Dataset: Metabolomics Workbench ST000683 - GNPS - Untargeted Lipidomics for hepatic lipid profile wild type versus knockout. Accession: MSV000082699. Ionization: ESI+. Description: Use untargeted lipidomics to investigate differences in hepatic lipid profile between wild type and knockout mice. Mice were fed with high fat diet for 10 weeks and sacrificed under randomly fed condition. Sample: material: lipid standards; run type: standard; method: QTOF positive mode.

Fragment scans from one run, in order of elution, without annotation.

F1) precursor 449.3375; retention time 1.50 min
[449.3377,100]
[431.3650,3]
[414.2914,18]
[414.1024,3]
[413.2656,2]
[389.3275,1]
[389.2292,3]
[389.2035,2]
[389.1875,2]
[389.0796,1]
[389.0402,4]
[389.0176,9]
[369.3065,11]
[367.0884,1]
[329.0836,1]
[326.2770,3]
[301.1202,2]
[284.8986,2]
[269.1631,2]
[240.2259,4]
[187.1056,2]
[175.1227,2]
[171.1549,2]
[171.1471,1]
[137.1042,2]
[88.1220,1]
[88.1129,2]
[59.0625,37]

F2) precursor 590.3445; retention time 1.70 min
[590.3502,100]
[573.4457,2]
[573.3979,12]
[573.3693,1]
[573.3459,2]
[555.3919,5]
[555.3797,2]
[539.0698,2]
[530.1835,3]
[530.1624,2]
[530.1202,2]
[529.3909,1]
[510.4746,4]
[510.4475,2]
[510.4278,9]
[493.4035,4]
[468.8365,4]
[447.2686,3]
[427.3073,7]
[427.2830,1]
[317.2520,2]
[291.2348,4]
[207.1029,1]
[135.0710,1]
[133.0902,2]
[89.0772,1]
[89.0642,2]
[88.1136,15]

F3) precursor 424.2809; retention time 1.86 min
[424.2819,35]
[407.3365,98]
[407.2550,100]
[364.1737,1]
[363.3071,1]
[323.2295,2]
[301.2781,2]
[257.2473,3]
[253.2534,8]
[239.1473,11]
[235.2426,2]
[213.2245,1]
[195.1235,2]
[177.1114,4]
[155.0098,28]
[149.0220,2]
[133.0865,7]
[109.1015,1]
[98.9865,3]
[95.0871,2]
[89.0615,6]
[85.1013,2]
[81.0721,1]
[71.0868,2]
[57.0722,2]

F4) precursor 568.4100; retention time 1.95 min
[568.4064,14]
[510.3536,100]
[492.3435,7]
[184.0725,13]
[104.1075,2]

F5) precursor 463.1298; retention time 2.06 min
[463.1236,13]
[446.1256,10]
[445.3494,5]
[445.1224,17]
[430.0908,9]
[429.0877,4]
[428.2967,4]
[411.1598,6]
[405.2518,4]
[403.2116,7]
[403.1543,3]
[380.6696,3]
[371.1276,4]
[371.0966,22]
[355.0719,29]
[342.0299,6]
[341.0174,16]
[338.8996,6]
[301.1419,12]
[297.0829,40]
[281.0504,100]
[267.0000,13]
[265.0280,5]
[223.0634,73]
[207.0343,30]
[149.0435,6]
[147.0710,5]
[59.0634,10]

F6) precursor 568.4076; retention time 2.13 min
[568.4048,25]
[510.3544,100]
[492.3438,5]
[184.0730,12]
[104.1073,2]

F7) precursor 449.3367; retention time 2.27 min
[449.3368,100]
[432.3147,2]
[431.3491,2]
[407.2197,1]
[400.3238,1]
[389.3346,3]
[389.2636,1]
[389.2302,2]
[389.2177,1]
[389.1675,2]
[388.9824,2]
[348.2625,1]
[346.0955,1]
[329.0193,4]
[327.0093,1]
[325.0407,3]
[301.1365,2]
[284.9583,1]
[171.1551,2]
[125.1104,1]
[88.1136,2]
[59.0628,41]

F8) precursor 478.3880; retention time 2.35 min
[478.3870,84]
[461.3344,3]
[461.2844,7]
[461.2617,3]
[461.2298,2]
[460.3391,2]
[460.2331,2]
[443.3596,10]
[425.3517,8]
[393.0408,3]
[377.1997,8]
[371.1191,2]
[356.0436,2]
[355.0628,5]
[302.1435,2]
[287.1984,3]
[241.1158,1]
[167.9955,11]
[102.1261,3]
[88.1123,100]
[59.0613,3]

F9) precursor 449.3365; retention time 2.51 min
[449.3399,100]
[432.3287,2]
[431.3615,2]
[414.2706,1]
[389.3423,2]
[389.2371,2]
[389.1035,1]
[389.0082,1]
[387.0015,1]
[368.3254,2]
[367.2561,1]
[366.1618,1]
[353.9099,1]
[344.9633,1]
[343.0223,2]
[331.0517,1]
[329.2002,1]
[287.9932,1]
[287.0862,1]
[284.9093,1]
[227.1893,1]
[222.9081,1]
[217.1696,1]
[178.9630,1]
[171.1445,1]
[149.0245,1]
[88.1132,2]
[59.0629,34]

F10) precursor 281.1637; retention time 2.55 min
[281.1660,30]
[239.1543,1]
[207.0900,22]
[206.0901,9]
[205.0857,4]
[203.0574,1]
[151.0280,100]
[150.0262,77]
[149.0233,59]
[123.0311,4]
[122.0286,4]
[121.0291,3]
[100.9738,1]

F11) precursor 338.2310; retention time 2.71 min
[321.3246,1]
[321.2665,3]
[321.1835,9]
[319.9044,3]
[296.1520,2]
[296.1253,2]
[280.1835,1]
[280.1729,2]
[280.0890,2]
[279.1780,1]
[279.1025,1]
[279.0867,3]
[237.0764,2]
[219.0812,1]
[171.1254,4]
[131.0778,2]
[101.0587,4]
[100.1111,1]
[60.0825,12]
[60.0669,18]
[59.0628,100]

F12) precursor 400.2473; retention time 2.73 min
[400.2509,86]
[383.3824,4]
[383.3542,6]
[383.3001,6]
[383.2608,4]
[383.2117,9]
[382.3012,3]
[382.2447,4]
[365.3413,5]
[365.3100,3]
[342.1850,4]
[339.9681,25]
[338.9708,4]
[323.2339,4]
[311.3075,8]
[311.2934,8]
[310.3039,5]
[300.1684,4]
[256.9637,5]
[235.0532,4]
[200.0716,2]
[175.0200,2]
[116.0758,2]
[102.1296,6]
[88.1129,100]
[88.0815,4]
[59.0623,4]

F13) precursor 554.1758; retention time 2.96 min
[554.1756,30]
[537.4363,3]
[537.1494,9]
[519.1381,5]
[503.1070,1]
[445.1183,2]
[429.0893,2]
[371.1008,100]
[355.0694,66]
[341.0191,3]
[315.0909,1]
[297.0817,5]
[281.0505,19]
[266.9984,18]
[265.0192,1]
[223.0629,23]
[207.0314,9]
[73.0480,2]

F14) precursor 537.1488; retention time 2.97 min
[537.1472,8]
[520.1337,5]
[504.1061,11]
[496.2969,5]
[493.1096,5]
[477.2575,9]
[477.2355,3]
[477.0606,4]
[477.0185,8]
[475.0215,7]
[474.9526,4]
[416.9372,4]
[414.9418,4]
[403.2155,6]
[372.9330,7]
[371.0994,100]
[371.0603,3]
[355.0683,72]
[354.8464,3]
[311.0430,4]
[297.0805,4]
[282.0523,5]
[281.0514,23]
[266.9994,17]
[223.0839,3]
[223.0623,14]
[207.0291,13]
[59.0660,4]

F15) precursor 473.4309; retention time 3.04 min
[473.4298,100]
[456.3518,2]
[456.3183,1]
[456.2374,1]
[455.2455,1]
[438.3417,2]
[438.3003,3]
[437.1089,2]
[417.2057,2]
[415.2758,3]
[413.3185,2]
[413.2656,18]
[413.0188,1]
[411.9868,2]
[386.3199,2]
[377.1552,1]
[353.0486,1]
[333.0061,1]
[301.1399,6]
[295.1983,2]
[231.0132,2]
[195.0678,2]
[139.0739,1]
[123.0413,1]
[102.1283,1]
[88.1125,85]
[88.0777,3]
[59.0623,10]

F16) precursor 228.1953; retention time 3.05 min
[228.1929,100]
[211.1998,2]
[211.1704,24]
[211.1464,3]
[211.1031,3]
[193.1593,29]
[186.1128,4]
[175.1471,29]
[151.1469,8]
[149.0553,4]
[147.1181,4]
[137.0941,6]
[135.1227,3]
[133.1031,12]
[123.1163,3]
[119.0856,9]
[111.0891,3]
[109.1018,11]
[105.0322,3]
[97.0997,6]
[95.0854,23]
[93.0699,3]
[85.0664,2]
[83.0855,6]
[81.0690,14]
[69.0761,3]
[67.0550,12]
[55.0588,8]

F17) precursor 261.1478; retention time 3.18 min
[261.1461,8]
[244.1574,20]
[244.1024,10]
[226.1810,4]
[226.1479,5]
[220.0570,14]
[219.0811,5]
[219.0571,10]
[202.1257,5]
[201.0686,10]
[201.0554,3]
[201.0296,20]
[200.0574,6]
[178.0881,4]
[160.0374,23]
[160.0201,4]
[160.0034,6]
[159.9952,5]
[159.0306,30]
[158.9984,30]
[141.0430,12]
[141.0053,24]
[140.0021,33]
[124.0262,7]
[99.9792,31]
[98.9755,100]
[59.0615,6]
[54.9872,10]

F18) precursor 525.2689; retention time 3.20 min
[525.2699,49]
[465.2482,100]
[463.7726,1]
[405.2283,5]
[391.2159,19]
[367.2847,3]
[213.0040,5]
[180.9798,1]

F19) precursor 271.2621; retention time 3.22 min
[271.2609,100]
[254.1517,12]
[235.2062,11]
[228.1664,6]
[217.1972,8]
[163.1562,5]
[116.0709,6]
[59.0666,4]
[57.0705,7]

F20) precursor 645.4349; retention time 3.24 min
[645.4308,29]
[367.2794,15]
[301.1395,100]

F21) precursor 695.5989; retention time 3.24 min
[695.6000,40]
[677.4847,2]
[580.5359,14]
[580.5121,3]
[351.3061,100]
[350.3295,1]
[350.3056,1]
[333.2943,2]

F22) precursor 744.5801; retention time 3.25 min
[744.5802,100]
[727.5509,21]
[727.5261,2]
[466.2880,4]
[400.0149,1]

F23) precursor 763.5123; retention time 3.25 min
[763.5161,100]
[727.5444,29]
[703.2030,5]
[690.4791,2]
[690.4481,11]
[653.5005,12]
[653.4669,1]
[635.4946,10]
[635.4780,2]
[635.4647,1]
[475.2914,2]
[419.2266,6]
[419.2088,1]
[401.2505,9]
[383.2391,8]
[367.2852,3]
[367.2688,2]
[327.2228,2]
[309.2121,22]
[185.0768,1]
[100.1334,1]

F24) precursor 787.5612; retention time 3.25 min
[787.5563,100]
[785.0604,1]
[727.5851,3]
[727.5318,34]
[667.5370,1]
[653.5082,6]
[653.4860,1]
[653.4750,1]
[635.4918,7]
[503.1971,1]
[443.2673,69]
[443.2049,1]
[401.2588,4]
[383.2453,7]
[311.2835,1]
[309.2087,20]

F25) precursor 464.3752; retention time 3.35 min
[464.3731,100]
[447.3931,1]
[447.3692,2]
[447.3528,1]
[447.1304,5]
[447.0908,3]
[447.0812,3]
[446.3712,2]
[431.0752,1]
[429.3503,2]
[429.0861,14]
[423.2830,1]
[341.0278,3]
[341.0093,3]
[326.9618,1]
[324.9844,1]
[299.9262,2]
[297.2812,4]
[282.2828,2]
[239.1901,2]
[223.0603,5]
[207.0316,3]
[171.1372,3]
[102.1311,2]
[88.1145,8]
[74.0982,46]
[59.0620,1]

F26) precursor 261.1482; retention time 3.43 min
[226.1799,18]
[201.0699,13]
[201.0325,26]
[160.0517,12]
[160.0442,4]
[160.0289,15]
[160.0008,35]
[159.0195,4]
[158.9976,27]
[142.0278,14]
[141.0048,41]
[140.9676,11]
[139.9982,27]
[99.9793,50]
[98.9770,100]
[54.9895,7]

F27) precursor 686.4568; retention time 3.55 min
[408.3122,5]
[391.2844,100]
[296.1884,1]
[279.1600,34]
[261.1490,3]
[205.0863,7]
[167.0341,7]
[149.0232,30]
[113.1323,2]

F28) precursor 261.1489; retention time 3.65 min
[244.1521,2]
[244.1223,6]
[242.9763,8]
[226.1482,5]
[220.0536,14]
[219.1198,6]
[219.0488,5]
[202.1091,4]
[201.1010,14]
[201.0638,24]
[201.0251,13]
[200.9659,8]
[178.9442,4]
[160.0367,24]
[160.0054,5]
[159.9960,16]
[159.0320,22]
[158.9983,18]
[158.0146,3]
[142.0312,4]
[141.0334,2]
[141.0055,20]
[139.9999,25]
[99.9795,28]
[98.9757,100]
[83.0856,3]
[83.0004,3]
[54.9941,4]

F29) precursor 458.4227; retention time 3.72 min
[441.3838,10]
[441.3533,5]
[441.3209,39]
[441.2947,5]
[423.3608,9]
[423.3438,14]
[423.3090,5]
[398.3219,6]
[398.2899,47]
[397.2868,12]
[378.3480,5]
[364.9930,8]
[339.3328,5]
[324.2374,6]
[324.2255,10]
[315.1801,31]
[301.1353,7]
[291.2310,9]
[286.1654,9]
[209.1138,5]
[177.1097,6]
[173.0525,7]
[173.0404,5]
[165.0902,9]
[153.0161,7]
[133.0813,5]
[121.0626,5]
[88.1129,100]

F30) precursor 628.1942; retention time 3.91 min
[628.1949,70]
[611.1687,6]
[593.1575,8]
[577.1292,1]
[445.1205,29]
[429.0890,16]
[389.1113,2]
[371.1021,100]
[355.0707,89]
[341.0180,19]
[297.0830,8]
[281.0517,20]
[266.9995,21]
[241.0741,3]
[223.0634,26]
[207.0323,7]
[149.0446,1]
[147.0657,1]
[73.0486,2]

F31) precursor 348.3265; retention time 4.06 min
[348.3274,100]
[331.3193,4]
[331.2797,16]
[331.1925,4]
[331.0020,14]
[313.9429,1]
[313.2720,24]
[313.2467,3]
[313.2238,1]
[312.2630,1]
[294.9034,3]
[281.2514,4]
[276.8942,3]
[257.2487,2]
[254.9913,2]
[252.9941,4]
[239.2361,3]
[182.1568,2]
[176.9915,1]
[174.9911,1]
[123.1172,1]
[113.0596,5]
[112.0764,4]
[98.9839,5]
[86.0987,3]
[85.1030,1]
[71.0598,1]
[69.0726,2]

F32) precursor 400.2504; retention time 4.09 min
[400.2456,92]
[383.3725,2]
[383.3467,2]
[383.2931,22]
[382.3597,2]
[382.3409,4]
[382.3210,7]
[365.3405,6]
[365.3159,2]
[354.3234,2]
[347.3324,3]
[340.0128,6]
[339.9788,5]
[338.9780,5]
[319.3132,3]
[311.2915,13]
[300.1672,3]
[299.1696,3]
[280.9087,3]
[277.8630,3]
[256.9609,3]
[251.1323,3]
[235.0354,3]
[175.0145,8]
[123.0756,4]
[88.1124,100]
[88.0810,3]
[59.0647,4]

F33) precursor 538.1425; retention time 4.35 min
[538.1469,43]
[521.5300,1]
[521.1130,43]
[505.0916,2]
[503.1127,10]
[477.9889,2]
[477.8631,1]
[431.0647,2]
[415.0397,4]
[400.9746,1]
[341.0175,2]
[326.9583,2]
[299.0602,16]
[297.0823,11]
[283.0538,1]
[281.0521,83]
[266.9989,1]
[265.0143,1]
[225.0432,3]
[223.0631,100]
[207.0319,48]
[190.9989,3]
[147.0655,1]

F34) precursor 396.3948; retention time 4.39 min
[396.3937,100]
[379.3376,3]
[379.2350,7]
[378.1715,3]
[343.2274,1]
[338.3393,2]
[338.2122,6]
[295.1900,6]
[295.1728,2]
[258.0452,2]
[234.8985,2]
[222.0830,3]
[217.0574,3]
[172.0444,3]
[154.0314,3]
[153.0354,1]
[145.0981,2]
[118.1239,11]
[118.0879,4]
[118.0451,1]
[117.1016,1]
[102.1272,2]
[101.0624,1]
[95.0884,1]
[88.1156,5]
[84.0780,2]
[59.0631,77]

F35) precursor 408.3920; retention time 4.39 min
[408.3913,2]
[391.2838,56]
[279.1581,10]
[261.1483,3]
[167.0338,14]
[149.0233,100]
[121.0285,2]
[113.1328,3]
[71.0869,2]
[57.0719,1]

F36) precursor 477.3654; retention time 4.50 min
[477.3684,100]
[460.3008,2]
[460.2782,3]
[442.3208,1]
[436.3061,6]
[419.2351,1]
[417.1791,1]
[417.0634,1]
[417.0085,2]
[416.9408,2]
[415.0127,1]
[394.2496,1]
[391.2766,1]
[376.2904,2]
[376.2668,2]
[370.1168,1]
[360.3252,1]
[355.0690,1]
[312.9763,1]
[312.9286,1]
[311.0280,2]
[301.1482,1]
[221.1449,1]
[219.0779,2]
[149.0219,2]
[88.1112,1]
[86.0729,2]
[59.0628,24]

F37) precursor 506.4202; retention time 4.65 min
[506.4181,100]
[489.4201,3]
[489.3078,20]
[489.2723,1]
[488.3970,1]
[488.3330,1]
[488.2551,2]
[471.3558,2]
[471.2927,1]
[471.2253,1]
[465.3307,1]
[453.2031,1]
[446.2906,1]
[446.0522,1]
[433.2464,5]
[377.1871,8]
[321.1326,1]
[321.1164,1]
[265.0591,2]
[256.9962,1]
[227.2036,2]
[157.1207,1]
[149.0267,1]
[129.0539,1]
[116.1433,2]
[116.0288,1]
[88.1133,65]
[88.0735,1]

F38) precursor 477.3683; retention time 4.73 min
[477.3687,100]
[460.3100,2]
[460.2960,1]
[460.2797,2]
[460.2544,1]
[417.1013,1]
[417.0609,1]
[415.0975,1]
[415.0270,1]
[391.2956,1]
[301.1303,1]
[219.0813,1]
[175.1157,1]
[149.0231,1]
[86.0730,2]
[59.0625,31]

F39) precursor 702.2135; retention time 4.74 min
[702.2123,100]
[699.9731,1]
[685.1867,3]
[667.1750,16]
[651.1441,2]
[519.1400,4]
[503.1057,2]
[463.1314,2]
[445.1198,45]
[429.0887,46]
[415.0371,1]
[389.1118,1]
[371.1010,63]
[355.0699,58]
[341.0173,27]
[324.9871,1]
[315.0921,3]
[297.0814,11]
[281.0507,18]
[266.9985,12]
[223.0627,14]
[221.0835,1]
[207.0314,4]
[149.0443,1]
[147.0649,2]
[73.0481,1]

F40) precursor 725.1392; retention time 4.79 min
[725.1430,100]
[708.5279,1]
[707.4058,1]
[707.3289,1]
[694.4267,1]
[665.3593,1]
[665.1915,2]
[665.1692,1]
[665.0959,1]
[665.0599,1]
[665.0008,2]
[663.1213,1]
[662.9285,1]
[643.4056,1]
[637.1628,1]
[631.7999,1]
[621.0093,1]
[600.9357,1]
[465.3451,1]
[462.9496,1]
[414.2498,1]
[413.2657,12]
[401.9903,1]
[400.9878,1]
[335.2234,1]
[335.1815,1]
[335.1242,19]

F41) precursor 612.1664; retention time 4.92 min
[612.1611,100]
[595.4506,1]
[595.1328,17]
[593.8725,3]
[577.4634,4]
[547.1641,2]
[499.0839,2]
[487.9937,1]
[487.0540,8]
[457.0206,1]
[456.9998,2]
[425.9896,2]
[373.0780,5]
[371.1011,37]
[357.0628,1]
[356.0734,2]
[355.0690,84]
[299.0632,10]
[297.0811,36]
[281.0891,1]
[281.0508,85]
[266.9991,13]
[265.0191,3]
[248.9886,2]
[223.0619,20]
[219.0845,2]
[207.0316,12]
[73.0499,2]

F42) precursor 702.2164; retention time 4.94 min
[702.2129,100]
[685.5139,1]
[685.1855,1]
[667.4960,3]
[667.1794,13]
[651.1427,2]
[519.1515,3]
[503.1171,2]
[467.3803,1]
[463.1304,1]
[453.3537,2]
[445.1183,31]
[429.0872,30]
[415.0399,1]
[371.1018,40]
[369.2238,3]
[355.0700,44]
[341.0189,16]
[324.9957,1]
[315.0920,3]
[297.0840,9]
[281.0518,13]
[266.9975,8]
[250.9678,1]
[223.0630,8]
[207.0323,3]
[149.0496,2]
[147.0638,2]

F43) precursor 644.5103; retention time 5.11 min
[644.5019,100]
[627.5110,3]
[627.4749,3]
[627.4401,2]
[627.4024,3]
[609.4710,32]
[591.4817,1]
[540.8267,1]
[522.8021,2]
[497.3800,1]
[483.3657,11]
[481.4295,5]
[459.2775,7]
[455.3354,7]
[439.3769,15]
[427.2947,2]
[413.2865,2]
[411.3507,2]
[399.2690,5]
[371.2379,12]
[366.1341,1]
[343.2080,2]
[309.2436,1]
[227.1268,9]
[213.1078,1]
[177.1117,2]
[171.1016,3]
[133.0834,2]

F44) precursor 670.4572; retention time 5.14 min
[668.3494,4]
[653.4409,100]
[653.3734,3]
[635.5045,4]
[635.4610,3]
[617.5157,7]
[523.4311,2]
[519.3665,91]
[501.3614,24]
[495.4048,10]
[481.3820,13]
[467.3882,6]
[467.3516,4]
[453.3668,3]
[453.3431,6]
[425.3231,2]
[414.2634,3]
[397.2614,11]
[397.2397,6]
[385.2937,59]
[383.2458,3]
[369.2369,3]
[369.2166,2]
[367.2789,2]
[339.2982,2]
[239.2347,26]
[175.1250,2]
[119.0852,24]

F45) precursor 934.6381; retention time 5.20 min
[934.6374,100]
[917.6178,1]
[899.6081,1]
[861.5513,3]
[843.5366,1]
[805.4869,7]
[787.4772,2]
[749.4242,19]
[731.4142,7]
[693.3607,12]
[675.3509,5]
[639.4233,2]
[637.2998,8]
[619.2883,3]
[583.3604,2]
[581.2336,5]
[563.2252,2]
[527.2989,8]
[471.2366,5]
[415.1742,4]

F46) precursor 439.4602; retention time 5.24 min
[439.4602,100]
[422.3479,13]
[422.3005,3]
[421.4250,3]
[421.3511,6]
[398.3063,10]
[398.2853,7]
[379.2885,35]
[379.2506,5]
[379.2042,7]
[379.1322,12]
[379.0987,5]
[379.0094,3]
[377.0869,5]
[352.3544,34]
[338.1972,5]
[337.2057,5]
[317.0415,4]
[286.1700,3]
[263.0490,3]
[203.1054,3]
[193.0834,3]
[161.1044,5]
[155.0287,3]
[102.1279,5]
[89.0568,4]
[88.1129,95]
[59.0636,5]

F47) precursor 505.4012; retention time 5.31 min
[505.3997,100]
[496.8633,1]
[496.8312,1]
[488.3936,1]
[488.3001,2]
[470.3461,3]
[445.1464,5]
[445.0981,3]
[443.1518,1]
[443.0789,2]
[422.2409,3]
[419.2964,1]
[409.1589,2]
[409.0180,1]
[399.0702,1]
[392.3031,2]
[392.2827,1]
[392.2635,1]
[391.2829,1]
[221.1370,1]
[219.0719,2]
[175.1184,1]
[174.1316,1]
[150.0239,1]
[149.0223,2]
[115.0877,3]
[88.1159,1]
[59.0626,16]

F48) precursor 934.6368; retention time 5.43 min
[934.6378,100]
[917.5692,1]
[899.6204,1]
[899.5208,1]
[874.9318,2]
[874.8494,1]
[872.6429,1]
[861.5475,3]
[843.4704,1]
[841.9954,1]
[813.0236,1]
[805.4851,6]
[787.4722,1]
[749.4157,17]
[731.4148,7]
[693.3683,11]
[675.3524,4]
[675.3267,1]
[639.4283,2]
[639.4003,1]
[637.2993,8]
[619.2856,3]
[583.3601,2]
[581.2397,6]
[563.2184,1]
[527.3003,9]
[471.2433,5]
[415.1770,4]

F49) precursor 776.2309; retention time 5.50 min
[776.2328,100]
[773.7678,1]
[741.1957,22]
[725.1667,1]
[593.1569,1]
[519.1393,7]
[503.1092,20]
[445.1208,29]
[429.0895,26]
[415.0377,3]
[389.1128,3]
[371.1023,49]
[355.0712,46]
[341.0187,19]
[326.9660,1]
[324.9878,1]
[315.0936,1]
[297.0825,8]
[281.0515,20]
[266.9991,8]
[223.0635,7]
[221.0850,1]
[207.0319,3]
[149.0444,1]
[147.0656,1]
[73.0480,1]

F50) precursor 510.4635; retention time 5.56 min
[510.4633,100]
[493.3870,4]
[475.3906,1]
[469.3253,9]
[457.4635,1]
[452.4289,1]
[452.4009,3]
[452.2199,1]
[184.0691,3]
[182.1198,1]
[119.0262,1]
[88.1178,1]
[59.0629,17]

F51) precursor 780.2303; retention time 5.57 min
[780.2260,100]
[745.1849,11]
[507.1040,3]
[505.0985,4]
[449.1233,4]
[447.1198,6]
[446.1281,3]
[445.1185,2]
[433.0797,4]
[432.0808,4]
[431.0841,6]
[375.1002,5]
[374.0951,5]
[373.0984,12]
[372.1024,5]
[371.1015,6]
[359.0628,4]
[357.0679,14]
[356.0714,6]
[355.0672,6]
[345.0167,2]
[343.0199,5]
[342.0145,3]
[341.0184,4]
[283.0578,2]
[281.0483,4]
[267.0023,2]
[225.0599,2]
